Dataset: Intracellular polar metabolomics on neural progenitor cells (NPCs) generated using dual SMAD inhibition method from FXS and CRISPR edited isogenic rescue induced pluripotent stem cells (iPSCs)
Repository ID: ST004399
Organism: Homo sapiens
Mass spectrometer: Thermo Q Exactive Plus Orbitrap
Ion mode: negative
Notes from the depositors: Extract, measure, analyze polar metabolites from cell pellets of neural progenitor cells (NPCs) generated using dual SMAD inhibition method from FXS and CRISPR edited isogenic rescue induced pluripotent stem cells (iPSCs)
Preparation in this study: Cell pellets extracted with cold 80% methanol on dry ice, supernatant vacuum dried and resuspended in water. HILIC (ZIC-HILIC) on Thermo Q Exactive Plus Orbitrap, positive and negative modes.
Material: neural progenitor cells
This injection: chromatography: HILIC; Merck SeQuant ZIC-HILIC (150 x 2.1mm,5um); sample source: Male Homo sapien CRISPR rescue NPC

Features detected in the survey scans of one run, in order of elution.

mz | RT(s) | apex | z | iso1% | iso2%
93.044 | 292 | 8.7e4 | - | - | -
236.094 | 292 | 6.7e4 | - | - | -
181.071 | 294 | 8.7e4 | - | - | -
136.014 | 294 | 8.5e4 | - | - | -
207.088 | 294 | 7.7e4 | - | - | -
216.052 | 294 | 7.7e4 | - | - | -
94.992 | 295 | 2.3e5 | - | - | -
205.072 | 295 | 1.7e5 | - | - | -
72.992 | 295 | 1.6e5 | - | - | -
171.138 | 295 | 1.4e5 | - | - | -
150.041 | 295 | 1.3e5 | - | - | -
97.003 | 295 | 1.2e5 | - | - | -
137.046 | 295 | 1.2e5 | - | - | -
79.029 | 295 | 1.2e5 | - | - | -
197.082 | 295 | 1.1e5 | - | - | -
94.976 | 295 | 1.1e5 | - | - | -
126.030 | 295 | 1.0e5 | - | - | -
119.043 | 295 | 9.4e4 | - | - | -
154.061 | 295 | 9.2e4 | - | - | -
139.014 | 295 | 8.3e4 | - | - | -
187.097 | 295 | 8.2e4 | - | - | -
144.029 | 295 | 7.7e4 | - | - | -
73.016 | 295 | 7.5e4 | - | - | -
135.038 | 295 | 7.4e4 | - | - | -
127.003 | 295 | 7.1e4 | - | - | -
106.048 | 295 | 7.1e4 | - | - | -
343.063 | 295 | 6.6e4 | - | - | -
176.065 | 295 | 6.4e4 | - | - | -
99.019 | 297 | 5.7e5 | - | - | -
94.003 | 297 | 3.0e5 | - | - | -
135.066 | 297 | 2.9e5 | - | - | -
115.014 | 297 | 1.8e5 | - | - | -
234.921 | 297 | 1.8e5 | - | - | -
100.003 | 297 | 1.6e5 | - | - | -
153.029 | 297 | 1.5e5 | - | - | -
84.019 | 297 | 1.2e5 | - | - | -
94.040 | 297 | 1.2e5 | - | - | -
104.024 | 297 | 1.1e5 | - | - | -
100.998 | 297 | 1.1e5 | - | - | -
149.054 | 297 | 1.0e5 | - | - | -
106.036 | 297 | 9.0e4 | - | - | -
153.066 | 297 | 8.1e4 | - | - | -
141.029 | 297 | 7.8e4 | - | - | -
172.969 | 297 | 7.7e4 | - | - | -
187.081 | 297 | 7.6e4 | - | - | -
164.057 | 297 | 6.6e4 | - | - | -
93.033 | 298 | 5.5e5 | - | - | -
126.018 | 298 | 1.1e5 | - | - | -
190.061 | 298 | 9.8e4 | - | - | -
160.070 | 298 | 9.5e4 | - | - | -
117.927 | 298 | 7.6e4 | - | - | -
164.065 | 298 | 7.3e4 | - | - | -
109.028 | 299 | 1.2e5 | - | - | -
174.961 | 299 | 1.0e5 | - | - | -
103.998 | 299 | 8.0e4 | - | - | -
158.081 | 299 | 6.6e4 | - | - | -
294.888 | 300 | 9.5e4 | - | - | -
233.924 | 301 | 2.3e5 | - | - | -
210.931 | 301 | 1.8e5 | - | - | -
154.983 | 301 | 1.2e5 | - | - | -
189.041 | 301 | 9.6e4 | - | - | -
157.013 | 301 | 9.3e4 | - | - | -
143.070 | 301 | 8.5e4 | - | - | -
96.968 | 301 | 8.5e4 | - | - | -
234.099 | 301 | 8.0e4 | - | - | -
288.909 | 301 | 7.8e4 | - | - | -
228.052 | 301 | 7.4e4 | - | - | -
167.045 | 301 | 7.4e4 | - | - | -
164.034 | 301 | 7.3e4 | - | - | -
103.002 | 301 | 7.2e4 | - | - | -
204.052 | 301 | 6.3e4 | - | - | -
292.892 | 302 | 6.1e5 | - | - | -
310.902 | 302 | 4.3e5 | - | - | -
208.934 | 302 | 3.5e5 | - | - | -
155.946 | 302 | 3.4e5 | - | - | -
286.912 | 302 | 1.7e5 | - | - | -
311.902 | 302 | 1.0e5 | - | - | -
171.077 | 302 | 6.7e4 | - | - | -
116.034 | 304 | 3.6e5 | - | - | -
370.869 | 304 | 1.2e5 | - | - | -
133.991 | 304 | 9.1e4 | - | - | -
245.103 | 304 | 7.1e4 | - | - | -
250.948 | 304 | 6.7e4 | - | - | -
170.996 | 305 | 5.4e5 | - | - | -
174.954 | 305 | 5.0e5 | - | - | -
406.903 | 305 | 3.0e5 | 1 | 28 | 17
156.943 | 305 | 2.0e5 | - | - | -
139.003 | 305 | 1.2e5 | - | - | -
270.976 | 305 | 1.1e5 | - | - | -
140.071 | 305 | 1.1e5 | - | - | -
168.049 | 305 | 7.8e4 | - | - | -
293.891 | 307 | 1.5e5 | - | - | -
199.037 | 307 | 1.0e5 | - | - | -
251.071 | 307 | 8.5e4 | - | - | -
91.039 | 307 | 8.4e4 | - | - | -
170.081 | 307 | 8.3e4 | - | - | -
140.967 | 307 | 7.8e4 | - | - | -
297.153 | 308 | 6.2e5 | - | - | -
265.148 | 308 | 4.8e5 | - | - | -
123.901 | 308 | 3.6e5 | - | - | -
248.080 | 308 | 3.1e5 | 2 | 18 | -
221.082 | 308 | 1.6e5 | - | - | -
340.203 | 308 | 1.5e5 | - | - | -
136.990 | 308 | 1.2e5 | - | - | -
165.066 | 308 | 9.9e4 | - | - | -
103.002 | 308 | 8.0e4 | - | - | -
149.993 | 308 | 7.7e4 | - | - | -
174.041 | 308 | 7.0e4 | - | - | -
271.228 | 308 | 6.5e4 | - | - | -
146.045 | 309 | 2.4e5 | - | - | -
162.022 | 309 | 1.1e5 | - | - | -
484.880 | 309 | 6.6e4 | - | - | -
288.986 | 309 | 6.5e4 | - | - | -
194.939 | 311 | 2.5e5 | - | - | -
94.976 | 311 | 1.1e5 | - | - | -
97.028 | 312 | 4.4e5 | - | - | -
328.925 | 314 | 7.4e4 | - | - | -
234.932 | 314 | 6.8e4 | - | - | -
232.084 | 315 | 1.4e5 | - | - | -
137.046 | 315 | 9.4e4 | - | - | -
195.067 | 315 | 9.0e4 | - | - | -
239.068 | 315 | 8.1e4 | - | - | -
118.903 | 315 | 8.1e4 | - | - | -
226.084 | 315 | 7.7e4 | - | - | -
139.014 | 315 | 7.4e4 | - | - | -
172.969 | 315 | 7.4e4 | - | - | -
281.116 | 315 | 6.3e4 | - | - | -
136.998 | 317 | 6.6e4 | - | - | -
391.909 | 318 | 1.6e5 | - | - | -
89.026 | 318 | 1.1e5 | - | - | -
404.105 | 318 | 7.8e4 | - | - | -
95.024 | 320 | 6.2e5 | - | - | -
146.071 | 320 | 6.0e5 | - | - | -
149.046 | 320 | 5.9e5 | - | - | -
177.077 | 320 | 5.8e5 | - | - | -
187.062 | 320 | 5.7e5 | - | - | -
173.046 | 320 | 5.6e5 | - | - | -
160.051 | 320 | 5.0e5 | - | - | -
213.089 | 320 | 4.9e5 | - | - | -
146.035 | 320 | 4.8e5 | - | - | -
94.003 | 320 | 4.7e5 | - | - | -
202.073 | 320 | 4.5e5 | - | - | -
210.078 | 320 | 4.4e5 | - | - | -
133.040 | 320 | 4.4e5 | - | - | -
158.046 | 320 | 4.4e5 | - | - | -
184.062 | 320 | 4.3e5 | - | - | -
108.055 | 320 | 4.2e5 | - | - | -
225.089 | 320 | 4.1e5 | 1 | 14 | -
116.024 | 320 | 4.0e5 | - | - | -
150.030 | 320 | 4.0e5 | - | - | -
96.055 | 320 | 3.9e5 | - | - | -
164.046 | 320 | 3.8e5 | - | - | -
201.077 | 320 | 3.8e5 | - | - | -
161.082 | 320 | 3.6e5 | - | - | -
123.019 | 320 | 3.6e5 | - | - | -
185.082 | 320 | 3.4e5 | - | - | -
212.094 | 320 | 3.4e5 | - | - | -
152.045 | 320 | 3.4e5 | - | - | -
214.073 | 320 | 3.3e5 | - | - | -
134.071 | 320 | 3.2e5 | - | - | -
139.050 | 320 | 3.2e5 | - | - | -
120.019 | 320 | 3.1e5 | - | - | -
228.089 | 320 | 3.0e5 | - | - | -
138.030 | 320 | 2.9e5 | - | - | -
188.057 | 320 | 2.8e5 | - | - | -
166.061 | 320 | 2.6e5 | - | - | -
156.056 | 320 | 2.6e5 | - | - | -
174.066 | 320 | 2.5e5 | - | - | -
162.078 | 320 | 2.5e5 | - | - | -
199.073 | 320 | 2.4e5 | - | - | -
140.045 | 320 | 2.4e5 | - | - | -
147.030 | 320 | 2.3e5 | - | - | -
178.061 | 320 | 2.2e5 | - | - | -
135.019 | 320 | 2.2e5 | - | - | -
200.057 | 320 | 2.2e5 | - | - | -
169.051 | 320 | 2.1e5 | - | - | -
230.104 | 320 | 2.1e5 | - | - | -
211.073 | 320 | 2.1e5 | - | - | -
151.061 | 320 | 2.1e5 | - | - | -
204.088 | 320 | 2.1e5 | - | - | -
176.046 | 320 | 2.0e5 | - | - | -
118.003 | 320 | 2.0e5 | - | - | -
98.035 | 320 | 1.9e5 | - | - | -
182.046 | 320 | 1.9e5 | - | - | -
243.100 | 320 | 1.9e5 | - | - | -
199.062 | 320 | 1.9e5 | - | - | -
158.035 | 320 | 1.9e5 | - | - | -
104.024 | 320 | 1.8e5 | - | - | -
115.050 | 320 | 1.8e5 | - | - | -
149.035 | 320 | 1.7e5 | - | - | -
176.082 | 320 | 1.7e5 | - | - | -
226.073 | 320 | 1.7e5 | - | - | -
123.030 | 320 | 1.7e5 | - | - | -
94.040 | 320 | 1.6e5 | - | - | -
242.104 | 320 | 1.6e5 | - | - | -
241.084 | 320 | 1.6e5 | 1 | 5 | -
170.046 | 320 | 1.6e5 | - | - | -
79.029 | 320 | 1.6e5 | - | - | -
255.100 | 320 | 1.5e5 | 1 | 6 | -
108.032 | 320 | 1.5e5 | - | - | -
